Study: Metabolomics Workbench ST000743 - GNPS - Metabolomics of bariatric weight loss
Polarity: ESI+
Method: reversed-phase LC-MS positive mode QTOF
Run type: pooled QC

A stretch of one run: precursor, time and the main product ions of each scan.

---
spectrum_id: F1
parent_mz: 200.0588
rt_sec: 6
moz: [54.9864, 71.9510, 98.9724, 139.9971, 158.9909, 159.0268, 200.0549]
relInt: [54, 24, 999, 227, 86, 117, 33]

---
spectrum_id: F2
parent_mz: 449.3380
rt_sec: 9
moz: [59.0634, 149.0249, 150.0268, 171.1567, 238.9506, 283.0230, 284.9198, 286.2519, 301.1427, 344.8961, 368.3488, 370.9240, 386.9812, 387.0103, 389.1958, 389.2209, 404.9585, 404.9804, 414.3403, 449.3390]
relInt: [416, 17, 11, 60, 71, 31, 23, 31, 20, 26, 35, 18, 27, 18, 36, 18, 28, 28, 19, 999]

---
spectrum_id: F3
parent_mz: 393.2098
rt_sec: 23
moz: [112.8954, 114.8926, 136.9389, 138.9376, 212.8683, 212.9719, 218.9444, 252.8591, 292.8750, 294.8729, 294.9282, 294.9779, 295.8736, 310.8532, 310.9453, 393.2072]
relInt: [228, 579, 134, 43, 35, 78, 25, 24, 158, 999, 43, 28, 22, 39, 25, 405]

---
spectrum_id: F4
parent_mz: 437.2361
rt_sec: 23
moz: [112.8955, 114.8932, 116.8889, 136.9405, 138.9430, 166.9497, 238.9187, 256.9821, 257.0024, 272.8267, 278.9027, 280.8995, 294.8754, 296.8691, 308.8524, 338.8670, 338.8971, 339.0022, 339.0363, 339.1134, 354.8831, 354.9291, 354.9771, 355.0657, 376.8763, 377.0494, 377.0936, 437.2300]
relInt: [61, 124, 23, 28, 22, 22, 15, 19, 14, 64, 59, 21, 70, 28, 44, 66, 47, 71, 31, 31, 24, 15, 60, 23, 16, 48, 28, 999]

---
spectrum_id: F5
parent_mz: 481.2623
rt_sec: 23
moz: [136.9395, 202.9691, 218.9430, 234.9159, 284.9739, 300.9473, 316.9214, 382.9495, 398.9253]
relInt: [999, 71, 770, 220, 88, 734, 851, 186, 125]

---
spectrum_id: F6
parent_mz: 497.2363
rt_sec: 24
moz: [136.9395, 218.9427, 234.9167, 300.9463, 316.9209, 332.8948, 398.9237, 414.8983, 497.2367]
relInt: [344, 264, 187, 122, 381, 90, 145, 29, 999]

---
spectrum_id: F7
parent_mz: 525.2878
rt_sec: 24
moz: [112.8965, 114.8924, 136.9379, 202.9734, 262.9248, 263.0445, 270.8264, 278.9000, 278.9525, 284.9668, 286.8038, 292.8758, 294.8759, 300.9455, 332.9048, 344.9753, 360.8943, 360.9730, 426.9328, 427.0513, 427.1270, 442.8948, 442.9159, 443.0995, 443.9016, 465.1711, 489.1916, 525.2816]
relInt: [126, 155, 102, 36, 94, 173, 143, 192, 55, 48, 38, 131, 91, 76, 52, 41, 40, 51, 92, 66, 62, 36, 135, 88, 63, 48, 40, 999]

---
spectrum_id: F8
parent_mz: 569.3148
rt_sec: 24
moz: [112.8943, 114.8919, 136.9390, 166.9515, 220.9423, 234.9167, 236.9150, 291.0372, 291.0751, 292.8749, 294.8757, 300.9475, 307.0153, 310.8568, 316.9174, 316.9344, 388.9578, 389.0141, 470.7620, 470.9024, 470.9895, 471.0231, 471.0713, 471.1346, 471.1965, 486.9839, 487.0060, 509.0688]
relInt: [114, 60, 109, 77, 52, 70, 51, 72, 91, 187, 46, 51, 999, 45, 67, 42, 58, 157, 64, 40, 46, 635, 46, 72, 80, 147, 130, 66]

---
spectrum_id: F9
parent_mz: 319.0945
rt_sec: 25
moz: [136.9396, 138.9377, 218.9434, 220.9037, 220.9417, 233.0359, 234.9184, 236.9151, 274.9107, 319.0946]
relInt: [598, 999, 294, 26, 533, 31, 52, 329, 21, 614]

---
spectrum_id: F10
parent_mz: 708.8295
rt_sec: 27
moz: [136.9403, 166.9508, 176.8743, 218.9426, 234.9173, 316.9194, 318.9144, 332.8137, 332.8951, 346.9259, 400.9176, 414.8977, 430.8668, 430.8858, 498.9166, 510.9445, 512.7810, 512.8737, 512.9974, 528.8526, 550.8865, 580.9061, 608.8956, 610.7513, 610.8538, 610.9123, 610.9474, 708.8304]
relInt: [161, 24, 25, 123, 452, 374, 38, 29, 508, 37, 29, 386, 23, 37, 25, 28, 35, 678, 28, 168, 33, 25, 38, 46, 882, 48, 57, 999]

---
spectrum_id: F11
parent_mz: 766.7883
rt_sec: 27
moz: [112.8954, 136.9387, 234.9186, 292.8731, 294.8723, 308.8511, 316.9191, 332.8907, 390.8459, 390.8661, 414.9045, 472.8605, 488.8294, 496.8999, 512.8899, 570.7330, 570.8370, 586.8102, 586.8683, 594.8988, 610.8539, 668.8165, 668.9007, 669.0180, 669.0626, 706.9033, 707.1979, 766.7954]
relInt: [64, 58, 125, 433, 43, 168, 110, 115, 73, 46, 83, 259, 307, 72, 49, 42, 418, 348, 68, 107, 48, 334, 58, 44, 40, 41, 41, 999]

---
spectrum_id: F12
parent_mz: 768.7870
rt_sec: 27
moz: [218.9397, 234.9189, 292.8766, 294.8734, 308.8498, 310.8498, 316.9210, 392.9053, 472.8536, 474.8621, 488.8354, 490.8330, 490.8998, 570.8245, 572.8412, 572.8846, 572.9223, 586.8113, 588.7811, 588.8062, 610.7794, 670.7730, 670.8123, 670.8508, 671.0091, 708.7540, 708.8710, 768.7865]
relInt: [48, 96, 173, 210, 73, 117, 127, 198, 81, 165, 86, 188, 51, 57, 245, 47, 72, 74, 52, 144, 146, 83, 156, 106, 49, 89, 66, 999]

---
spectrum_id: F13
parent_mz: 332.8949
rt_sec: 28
moz: [136.9393, 234.9172, 332.8940]
relInt: [999, 839, 340]

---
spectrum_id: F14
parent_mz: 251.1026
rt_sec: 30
moz: [71.0496, 101.0570, 105.0703, 112.8938, 119.0498, 119.0866, 121.0272, 123.0819, 133.0644, 135.0434, 135.0551, 135.0803, 139.0394, 149.0213, 153.0499, 168.9555, 176.8756, 177.0643, 188.9332, 191.1374, 195.1033, 205.0891, 205.1182, 209.1175, 215.1771, 223.1397, 233.1281, 251.1063]
relInt: [11, 13, 14, 35, 14, 19, 57, 20, 57, 18, 10, 49, 43, 92, 35, 92, 18, 29, 36, 12, 12, 13, 15, 500, 26, 13, 30, 999]

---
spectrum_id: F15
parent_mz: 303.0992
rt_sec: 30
moz: [94.9293, 112.8963, 122.9212, 136.9393, 138.9387, 157.1103, 158.1008, 160.9008, 161.1304, 202.9662, 204.1846, 204.9306, 210.1216, 218.0833, 218.9404, 220.9055, 220.9422, 220.9715, 221.0338, 221.1177, 228.8130, 250.1913, 258.9382, 259.0674, 268.1905, 285.1944, 286.1320, 286.1758]
relInt: [148, 43, 70, 751, 999, 53, 42, 127, 43, 60, 48, 121, 55, 93, 271, 182, 557, 50, 210, 38, 51, 207, 364, 54, 90, 121, 100, 57]

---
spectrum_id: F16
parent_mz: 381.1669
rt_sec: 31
moz: [102.1292, 282.9504, 283.0506, 283.0905, 283.1308, 298.9312, 299.0136, 299.1171, 299.1319, 321.0794, 329.2490, 336.9228, 346.2830, 363.2475, 364.2854, 381.1696]
relInt: [17, 11, 546, 18, 59, 13, 14, 27, 30, 14, 33, 11, 13, 17, 23, 999]

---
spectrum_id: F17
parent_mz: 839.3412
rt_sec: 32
moz: [425.1364, 453.1672, 839.3414]
relInt: [495, 999, 135]

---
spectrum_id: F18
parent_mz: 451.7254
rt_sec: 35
moz: [133.1059, 134.0716, 177.1680, 272.1973, 341.2798, 363.2650, 381.2668, 391.3141, 395.1022, 398.3323, 415.3137, 415.3383, 416.3196, 417.2967, 417.3159, 433.3319, 433.3549, 434.3030, 434.3290, 434.3618]
relInt: [25, 25, 58, 72, 309, 62, 64, 65, 43, 196, 289, 74, 999, 89, 89, 242, 45, 68, 281, 68]

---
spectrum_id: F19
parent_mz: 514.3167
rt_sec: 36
moz: [83.0872, 99.0929, 100.1131, 119.0865, 135.0813, 219.1717, 259.0643, 260.0650, 281.1428, 295.1154, 415.2130, 454.1678, 497.3503, 512.6873, 514.3174]
relInt: [8, 5, 120, 50, 11, 9, 6, 6, 9, 6, 94, 57, 8, 6, 999]

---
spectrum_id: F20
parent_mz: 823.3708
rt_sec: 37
moz: [409.1636, 437.1939, 453.1672, 823.3705]
relInt: [239, 999, 60, 405]

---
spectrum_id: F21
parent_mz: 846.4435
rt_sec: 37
moz: [119.0861, 135.0809, 281.1394, 295.1181, 397.2020, 415.2123, 432.2388, 846.4442]
relInt: [122, 39, 94, 29, 31, 999, 554, 234]

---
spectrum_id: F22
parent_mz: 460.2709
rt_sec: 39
moz: [107.0852, 119.0853, 135.0801, 281.1357, 295.1183, 415.2091, 443.2065, 460.2704]
relInt: [10, 302, 75, 38, 11, 441, 162, 999]

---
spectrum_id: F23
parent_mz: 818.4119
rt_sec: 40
moz: [119.0855, 281.1369, 387.1823, 404.2098, 415.2117, 432.2381, 818.4149]
relInt: [82, 44, 299, 116, 999, 547, 461]

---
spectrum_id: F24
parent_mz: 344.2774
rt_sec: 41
moz: [59.0629, 85.0296, 88.1132, 98.9856, 152.0645, 174.9926, 183.1743, 215.0286, 240.2327, 241.2387, 251.0017, 251.0495, 263.2453, 281.2496, 285.2077, 286.1372, 286.1495, 291.2336, 295.1931, 301.0199, 309.2082, 309.2427, 327.0112, 327.0791, 327.1677, 327.2108, 327.2512, 344.2796]
relInt: [51, 101, 13, 54, 17, 57, 21, 28, 26, 70, 54, 20, 16, 21, 67, 13, 25, 84, 14, 16, 31, 100, 114, 302, 14, 56, 36, 999]

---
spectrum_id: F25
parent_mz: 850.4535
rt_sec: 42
moz: [119.0854, 120.0892, 121.0917, 135.0813, 136.0814, 281.1290, 282.1422, 283.1398, 297.1195, 398.2132, 415.2109, 416.2156, 417.2188, 418.2217, 419.2253, 432.2398, 433.2419, 434.2467, 435.1503, 435.1715, 435.2479, 436.1721, 436.2471, 437.1941, 438.1953, 453.1678, 454.1707, 850.4582]
relInt: [124, 72, 18, 28, 18, 19, 39, 32, 22, 20, 256, 552, 752, 590, 252, 141, 311, 416, 30, 103, 381, 85, 148, 663, 171, 106, 114, 999]

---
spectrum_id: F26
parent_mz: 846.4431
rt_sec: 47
moz: [119.0856, 135.0798, 281.1383, 415.2122, 432.2390, 846.4456]
relInt: [85, 24, 67, 999, 325, 177]

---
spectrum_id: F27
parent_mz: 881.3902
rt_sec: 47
moz: [453.1672, 467.1838, 881.3900]
relInt: [265, 999, 269]

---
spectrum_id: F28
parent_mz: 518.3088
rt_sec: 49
moz: [102.1277, 103.0870, 104.1069, 119.0858, 132.1398, 135.0802, 147.0641, 165.0756, 184.0734, 281.1377, 297.1264, 297.1404, 415.2122, 417.2310, 477.1214, 483.3030, 483.3562, 483.3690, 501.2876, 501.3410, 518.3138]
relInt: [28, 38, 25, 252, 18, 99, 23, 28, 19, 66, 18, 25, 879, 25, 27, 39, 19, 20, 463, 34, 999]

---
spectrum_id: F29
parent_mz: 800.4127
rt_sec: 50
moz: [119.0861, 135.0805, 281.1382, 295.1138, 313.1209, 369.1832, 386.2107, 397.2017, 415.2120, 432.2393, 449.1486, 453.1805, 454.1741, 800.4179]
relInt: [79, 25, 51, 34, 78, 539, 316, 35, 999, 376, 54, 30, 24, 470]

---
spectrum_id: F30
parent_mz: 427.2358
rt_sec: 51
moz: [59.0631, 262.9905, 284.1727, 391.3258, 391.3460, 409.3196, 410.3101, 427.2340]
relInt: [179, 8, 23, 23, 15, 11, 9, 999]

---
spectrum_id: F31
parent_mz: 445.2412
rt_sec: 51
moz: [59.0628, 119.0860, 220.9657, 333.0923, 364.3125, 391.3399, 392.3300, 409.3111, 410.3397, 427.3181, 428.2189, 428.2700, 428.3430, 445.2419]
relInt: [153, 9, 10, 10, 6, 13, 26, 7, 12, 20, 22, 9, 5, 999]

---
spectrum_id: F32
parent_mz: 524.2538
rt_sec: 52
moz: [331.1317, 377.0929, 387.1942, 395.1037, 433.1566, 451.1653, 507.2297, 524.2601]
relInt: [94, 37, 64, 154, 69, 999, 78, 232]

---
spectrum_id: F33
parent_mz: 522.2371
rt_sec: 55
moz: [260.9924, 337.0258, 385.1656, 393.0880, 449.1512, 466.1751, 505.2197, 522.2426]
relInt: [38, 90, 28, 364, 999, 22, 176, 270]

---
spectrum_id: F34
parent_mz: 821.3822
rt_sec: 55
moz: [407.1846, 423.1585, 437.1934, 453.1696, 479.2436, 543.1595, 821.3866]
relInt: [855, 64, 999, 447, 49, 57, 694]

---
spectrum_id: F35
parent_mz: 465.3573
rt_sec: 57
moz: [59.0614, 185.1361, 241.2051, 279.2315, 287.2388, 293.0326, 295.2281, 301.1412, 315.2359, 349.0988, 355.2533, 383.1215, 385.3071, 387.3239, 401.3263, 401.3424, 401.3682, 405.1624, 405.1826, 407.1858, 407.1972, 411.3273, 429.3374, 447.3498, 448.1295, 448.2160, 448.2336, 465.3528]
relInt: [159, 40, 33, 118, 29, 29, 29, 43, 30, 116, 32, 41, 50, 91, 34, 65, 34, 283, 42, 76, 42, 161, 415, 378, 40, 45, 71, 999]

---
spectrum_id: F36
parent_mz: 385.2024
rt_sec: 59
moz: [59.0629, 105.0711, 133.0644, 235.1342, 251.1287, 325.1460, 350.2794, 367.1910, 367.2428, 367.2868, 368.2956]
relInt: [36, 56, 999, 75, 544, 25, 62, 28, 23, 40, 57]

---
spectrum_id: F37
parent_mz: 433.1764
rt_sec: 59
moz: [107.0872, 119.0860, 120.0887, 133.0657, 134.0670, 135.0803, 136.0841, 281.1404, 282.1458, 351.0979, 398.2032, 415.2165, 416.2166, 433.1761]
relInt: [28, 322, 180, 38, 22, 119, 67, 63, 77, 28, 21, 31, 999, 68]

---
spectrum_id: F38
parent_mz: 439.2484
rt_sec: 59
moz: [85.0665, 88.1174, 104.0635, 111.0452, 113.0584, 117.0723, 119.0849, 133.0633, 135.0810, 177.1260, 239.1382, 261.1154, 263.1334, 277.2248, 305.1766, 338.2184, 361.3178, 368.3282, 375.3289, 379.1283, 385.2951, 385.3187, 403.3273, 403.3454, 421.3230, 439.2435]
relInt: [28, 28, 25, 62, 26, 27, 999, 144, 29, 27, 31, 421, 61, 25, 140, 55, 38, 29, 58, 29, 44, 44, 103, 60, 72, 683]

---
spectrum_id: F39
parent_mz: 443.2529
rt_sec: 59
moz: [59.0627, 100.1156, 101.1144, 119.0826, 135.0724, 147.1160, 251.1300, 263.1292, 301.1396, 339.0086, 340.0122, 379.3554, 389.3445, 390.3422, 407.3553, 408.3258, 408.3585, 425.2950, 425.3564, 425.3713, 426.3386, 443.2530]
relInt: [258, 7, 9, 6, 5, 10, 11, 17, 5, 13, 8, 8, 147, 19, 52, 8, 6, 13, 15, 32, 13, 999]

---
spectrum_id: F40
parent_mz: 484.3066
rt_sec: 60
moz: [88.1127, 149.1382, 263.2502, 265.2180, 279.2264, 291.2322, 319.2711, 327.1989, 333.2760, 371.3379, 385.3486, 387.3350, 389.3431, 395.3251, 395.3402, 403.3569, 413.3407, 421.3708, 431.3523, 449.3651, 467.3756, 484.3073]
relInt: [238, 24, 21, 39, 25, 39, 59, 96, 30, 40, 41, 41, 137, 26, 28, 595, 461, 68, 914, 645, 999, 852]

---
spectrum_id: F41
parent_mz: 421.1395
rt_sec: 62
moz: [59.0654, 149.0211, 153.0760, 201.0741, 231.0116, 249.0207, 256.9993, 301.1812, 305.0766, 338.9594, 341.2757, 348.1110, 361.1450, 361.1616, 361.1931, 361.2132, 385.2573, 385.3238, 403.2750, 403.3132, 404.1883]
relInt: [191, 455, 717, 470, 378, 262, 531, 431, 217, 686, 612, 464, 787, 787, 157, 315, 650, 325, 166, 666, 999]

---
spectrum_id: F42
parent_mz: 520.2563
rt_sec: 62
moz: [88.1142, 184.0732, 185.0750, 186.0797, 217.0993, 353.1902, 438.1973, 447.1714, 484.3740, 502.3304, 502.4069, 503.2325, 503.3147]
relInt: [24, 77, 48, 28, 66, 42, 25, 109, 29, 50, 21, 999, 26]

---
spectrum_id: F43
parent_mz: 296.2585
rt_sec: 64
moz: [121.0282, 149.0231, 205.0857, 279.1604, 296.2564]
relInt: [32, 999, 155, 216, 100]

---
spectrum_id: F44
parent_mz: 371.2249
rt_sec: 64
moz: [59.0625, 119.0846, 133.0651, 145.1026, 157.1028, 185.1381, 203.1409, 221.1593, 268.2654, 275.2693, 289.1143, 315.1306]
relInt: [999, 34, 24, 26, 28, 37, 35, 35, 185, 25, 24, 37]

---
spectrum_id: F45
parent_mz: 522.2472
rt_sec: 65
moz: [105.0714, 119.0467, 129.0560, 184.0735, 185.0759, 186.0801, 244.2632, 265.1075, 337.0204, 385.1585, 385.1759, 393.0878, 449.1521, 479.2108, 487.2006, 487.3398, 487.3787, 504.3221, 505.2247, 505.3420]
relInt: [87, 32, 40, 113, 38, 31, 33, 85, 23, 21, 85, 182, 325, 48, 42, 57, 21, 49, 999, 25]

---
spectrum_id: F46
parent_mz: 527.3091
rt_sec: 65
moz: [57.0724, 59.0628, 71.0633, 104.1063, 119.0831, 249.1694, 249.1850, 250.1955, 268.2099, 277.2123, 386.2757, 397.1934, 407.1906, 456.3355, 468.3059, 468.3212, 469.3129, 469.3260, 491.4295, 492.3958, 509.4034, 510.3831, 527.3099]
relInt: [9, 85, 38, 17, 12, 27, 27, 45, 28, 19, 56, 34, 11, 12, 25, 12, 142, 37, 38, 76, 13, 141, 999]

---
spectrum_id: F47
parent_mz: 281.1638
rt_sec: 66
moz: [57.0699, 69.0712, 81.0699, 95.0884, 97.0983, 107.0830, 121.0255, 122.0319, 133.0621, 135.0830, 135.1203, 141.1242, 149.0226, 149.1365, 150.0256, 151.0285, 163.1525, 205.0881, 206.0893, 207.0919, 245.2335, 263.1839, 263.2414, 281.1644]
relInt: [52, 22, 44, 40, 20, 37, 49, 23, 20, 61, 38, 38, 577, 47, 845, 999, 26, 39, 77, 214, 37, 33, 53, 357]

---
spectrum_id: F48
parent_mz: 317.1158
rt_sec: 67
moz: [71.0889, 83.0887, 92.0632, 95.0873, 109.1031, 119.0875, 124.1189, 142.1348, 147.1179, 152.1531, 176.1509, 194.1661, 222.2282, 236.2421, 246.2303, 254.2570, 256.2646, 256.9618, 258.2568, 259.1240, 263.2425, 264.2423, 281.2411, 281.2627, 282.2507, 299.2866, 300.2602, 317.1143]
relInt: [8, 7, 7, 8, 7, 9, 8, 14, 6, 7, 11, 7, 7, 13, 51, 28, 13, 54, 7, 7, 10, 59, 16, 13, 288, 7, 181, 999]

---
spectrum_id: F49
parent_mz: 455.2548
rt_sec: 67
moz: [59.0623, 88.1102, 263.1335, 335.1358, 391.3607, 392.3232, 395.3588, 419.3563, 420.3287, 437.3381, 438.3170, 438.3507, 455.2555]
relInt: [432, 11, 13, 24, 26, 11, 29, 48, 14, 28, 15, 14, 999]

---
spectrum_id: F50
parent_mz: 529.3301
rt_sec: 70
moz: [59.0620, 89.1150, 133.0840, 133.1042, 177.1192, 251.1968, 268.2173, 299.2686, 328.2717, 334.2589, 336.2876, 364.2990, 380.2921, 388.2881, 424.3356, 430.3642, 440.3436, 440.3688, 456.2879, 458.3574, 470.2220, 471.1697, 476.3872, 494.3936, 494.4311, 512.3837, 512.4091, 529.3289]
relInt: [56, 10, 33, 6, 7, 11, 6, 9, 14, 12, 12, 6, 7, 13, 21, 10, 11, 7, 45, 35, 22, 11, 71, 107, 15, 113, 55, 999]

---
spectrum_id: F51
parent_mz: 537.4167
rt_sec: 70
moz: [105.0687, 137.1296, 223.1705, 224.1718, 278.2126, 289.2203, 369.2482, 389.3307, 389.3475, 394.0929, 400.1832, 403.3512, 405.3108, 406.3020, 450.1497, 465.3784, 483.3763, 483.3888, 484.3688, 484.3968, 501.3733, 501.4006, 502.3934, 519.4045, 520.2411, 520.3633, 520.4064, 537.4102]
relInt: [74, 36, 52, 75, 39, 59, 52, 42, 74, 81, 77, 82, 70, 55, 41, 109, 82, 102, 64, 43, 107, 276, 282, 714, 614, 35, 179, 999]
